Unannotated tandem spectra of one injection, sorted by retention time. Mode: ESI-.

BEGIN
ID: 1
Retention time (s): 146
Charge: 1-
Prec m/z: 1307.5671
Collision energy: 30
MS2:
76.9430/22;181.0433/25;181.8855/24;304.2308/100;304.2667/49;
477.0581/26;671.2640/92;1066.2396/31;1123.9797/27
END

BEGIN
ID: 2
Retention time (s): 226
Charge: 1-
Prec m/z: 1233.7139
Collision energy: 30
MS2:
87.0075/96;169.0113/18;210.0389/17;290.0888/81;304.2627/32;
312.0694/100;711.0057/20;1108.3644/15;1151.6979/52;1173.6859/60
END

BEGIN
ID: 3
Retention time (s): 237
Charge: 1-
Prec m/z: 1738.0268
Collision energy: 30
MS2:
78.9578/27;152.9944/20;223.0014/7;241.0124/44;255.2330/66;
303.2329/44;304.2568/24;391.2242/10;553.2818/9;857.5196/100
END

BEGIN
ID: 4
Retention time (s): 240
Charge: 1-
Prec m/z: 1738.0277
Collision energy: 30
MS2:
78.5025/16;91.2999/16;241.0118/23;255.2326/20;303.2318/31;
304.2493/100;714.0937/19;857.5203/61;858.5182/57;940.0902/18
END

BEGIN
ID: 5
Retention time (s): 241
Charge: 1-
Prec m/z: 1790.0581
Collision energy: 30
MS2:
78.9580/36;152.9948/26;241.0108/42;281.2493/90;303.2325/74;
304.2548/77;710.8719/24;883.5399/100;884.5395/79;1511.1915/26
END

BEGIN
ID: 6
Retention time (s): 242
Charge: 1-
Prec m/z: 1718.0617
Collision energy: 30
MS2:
152.9956/36;241.0119/100;255.2333/44;281.2480/42;303.2317/36;
304.2303/72;833.5172/96;834.5312/75;883.5352/75;884.5357/79
END

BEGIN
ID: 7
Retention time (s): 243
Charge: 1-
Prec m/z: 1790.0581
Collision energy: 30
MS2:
114.0297/19;241.0143/24;281.2461/22;304.2578/100;883.5385/24;
907.1072/23;1078.0408/23
END

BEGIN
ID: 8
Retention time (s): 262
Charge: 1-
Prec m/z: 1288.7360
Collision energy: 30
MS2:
113.0415/44;260.0510/51;304.2292/62;304.2613/100;634.7875/55;
660.5599/55;710.8356/61;1288.7350/94
END

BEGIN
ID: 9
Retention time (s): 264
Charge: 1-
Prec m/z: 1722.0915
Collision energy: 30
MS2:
78.9577/14;241.0118/37;255.2331/17;281.2485/35;283.2647/40;
303.2339/19;304.2520/56;714.1183/17;835.5333/92;885.5516/100
END

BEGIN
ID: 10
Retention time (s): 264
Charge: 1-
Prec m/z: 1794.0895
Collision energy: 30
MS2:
72.4632/18;78.9578/58;152.9939/17;241.0110/76;283.2626/100;
303.2318/35;304.2521/65;310.1776/16;885.5435/73;886.5478/72
END

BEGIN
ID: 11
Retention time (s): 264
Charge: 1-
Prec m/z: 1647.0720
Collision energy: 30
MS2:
209.8490/19;241.0101/20;283.2647/21;303.2320/23;304.2354/100;
550.5249/20;714.0557/35;885.5499/20;886.5443/79;1153.0933/17
END

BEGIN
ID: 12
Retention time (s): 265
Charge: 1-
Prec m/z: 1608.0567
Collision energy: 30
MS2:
72.7867/30;152.9946/31;241.0113/36;283.2626/42;304.2564/100;
572.8148/28;710.8987/31;882.6079/36;885.5579/99;1108.5363/32
END

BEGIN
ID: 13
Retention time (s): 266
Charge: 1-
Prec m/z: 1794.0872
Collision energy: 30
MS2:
78.9579/30;241.0120/69;283.2643/100;284.2702/19;303.2316/29;
304.2599/77;335.0849/16;714.1033/23;885.5438/82;886.5530/76
END

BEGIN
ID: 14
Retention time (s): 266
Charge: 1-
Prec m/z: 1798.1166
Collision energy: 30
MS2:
78.9578/18;241.0119/41;283.2636/73;303.2337/13;304.2289/37;
304.2687/20;714.0549/25;885.5466/100;911.5685/80;1354.2462/14
END

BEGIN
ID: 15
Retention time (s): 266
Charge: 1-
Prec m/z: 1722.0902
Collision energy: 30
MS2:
103.1003/18;239.0885/21;241.0121/32;283.2646/68;304.2466/100;
321.2759/20;710.9074/25;835.5274/38;885.5491/32;1147.8109/20
END

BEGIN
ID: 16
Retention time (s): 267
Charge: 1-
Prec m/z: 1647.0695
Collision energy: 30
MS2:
73.1026/12;105.0576/15;153.0820/13;241.0119/19;283.2647/31;
304.2549/65;512.3134/14;713.3791/16;885.5537/100;1347.7244/15
END

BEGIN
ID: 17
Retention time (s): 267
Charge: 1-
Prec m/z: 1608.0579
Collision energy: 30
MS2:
78.9581/7;152.9952/9;241.0117/21;283.2655/30;297.0392/5;
303.2338/21;304.2413/27;419.2572/6;581.3057/6;885.5540/100
END

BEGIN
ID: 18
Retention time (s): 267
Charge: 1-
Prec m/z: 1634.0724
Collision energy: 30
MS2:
94.5102/17;100.1107/20;105.7591/19;118.3292/18;283.2653/29;
304.2507/100;515.8547/28;558.0630/20;885.5512/38
END

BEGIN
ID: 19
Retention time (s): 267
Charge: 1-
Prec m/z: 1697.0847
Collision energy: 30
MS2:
78.9578/10;152.9949/13;241.0130/16;283.2656/63;303.2305/35;
304.2252/11;304.2582/36;345.1840/10;397.3790/11;885.5503/100
END

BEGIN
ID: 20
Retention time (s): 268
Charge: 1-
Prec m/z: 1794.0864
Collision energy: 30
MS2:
72.6072/21;92.6959/20;304.2207/39;304.2637/100;714.1135/51;
785.6873/21;861.3821/22;885.5494/67;953.6489/24;955.7917/21
END

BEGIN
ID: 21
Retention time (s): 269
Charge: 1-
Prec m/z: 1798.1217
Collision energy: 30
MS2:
156.7314/20;158.8620/22;270.3989/24;304.2412/100;885.5773/22;
886.8799/22;911.5626/34
END

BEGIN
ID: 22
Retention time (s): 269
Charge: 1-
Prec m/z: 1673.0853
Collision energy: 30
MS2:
122.7672/16;241.0110/17;279.2336/19;283.2649/49;304.2288/28;
304.2636/18;376.0446/14;710.9211/23;861.5497/100;885.5490/26
END

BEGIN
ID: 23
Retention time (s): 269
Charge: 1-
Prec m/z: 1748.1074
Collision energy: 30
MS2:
78.9576/35;283.2612/41;304.2294/100;304.2712/67;540.6204/35;
713.9848/47;862.5547/55;886.5688/41;1058.8401/42;1113.1489/47
END

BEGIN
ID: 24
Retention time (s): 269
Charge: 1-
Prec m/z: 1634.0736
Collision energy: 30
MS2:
78.6035/22;163.9456/22;227.3821/18;239.9560/18;283.2636/20;
304.2384/100;401.7262/17;713.9465/27;885.5484/80;1182.6616/21
END

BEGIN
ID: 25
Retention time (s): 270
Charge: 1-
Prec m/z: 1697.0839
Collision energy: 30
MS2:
78.9576/20;138.0229/17;144.8063/17;241.0125/36;268.0082/17;
283.2636/86;289.6546/18;304.2325/100;575.9320/18;885.5486/100
END

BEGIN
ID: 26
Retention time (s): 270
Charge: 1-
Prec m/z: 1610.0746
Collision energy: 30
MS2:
70.1117/18;279.2328/21;283.2663/25;304.2614/85;713.6075/63;
774.7988/17;833.2599/18;861.5488/100;874.6614/20;1030.0135/17
END

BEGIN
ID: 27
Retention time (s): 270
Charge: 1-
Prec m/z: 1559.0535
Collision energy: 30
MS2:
106.4900/30;152.9946/46;283.2645/100;304.2246/48;304.2663/55;
419.2585/30;603.4742/33;723.4984/51;772.4825/33;810.5297/59
END

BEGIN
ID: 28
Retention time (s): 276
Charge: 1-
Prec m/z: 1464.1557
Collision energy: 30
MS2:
78.9576/27;152.9950/2;168.0421/29;304.2346/8;337.8452/2;
344.9090/2;687.5447/100;893.6116/2
END

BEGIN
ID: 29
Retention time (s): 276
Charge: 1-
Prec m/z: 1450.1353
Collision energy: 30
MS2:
72.0138/3;78.9576/21;168.0422/23;304.2542/13;687.5436/100;
712.0813/4;893.3030/3;1061.4135/2;1159.2054/3;1371.0188/3
END

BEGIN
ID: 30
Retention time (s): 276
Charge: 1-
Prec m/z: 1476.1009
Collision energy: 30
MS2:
177.0099/13;229.9580/12;255.2334/24;304.2428/61;307.2646/100;
373.0766/12;592.2087/11;693.5548/11;773.5296/79;1164.3041/14
END

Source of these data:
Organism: Homo sapiens
Instrument: Thermo Q Exactive HF hybrid Orbitrap
Method: reversed phase C18, negative mode
Mass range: highmz
Genotype: wild type
Time: 12 days
Material: iPSC-derived cardiomyocytes
Treatment: fatty acid supplementation
Study: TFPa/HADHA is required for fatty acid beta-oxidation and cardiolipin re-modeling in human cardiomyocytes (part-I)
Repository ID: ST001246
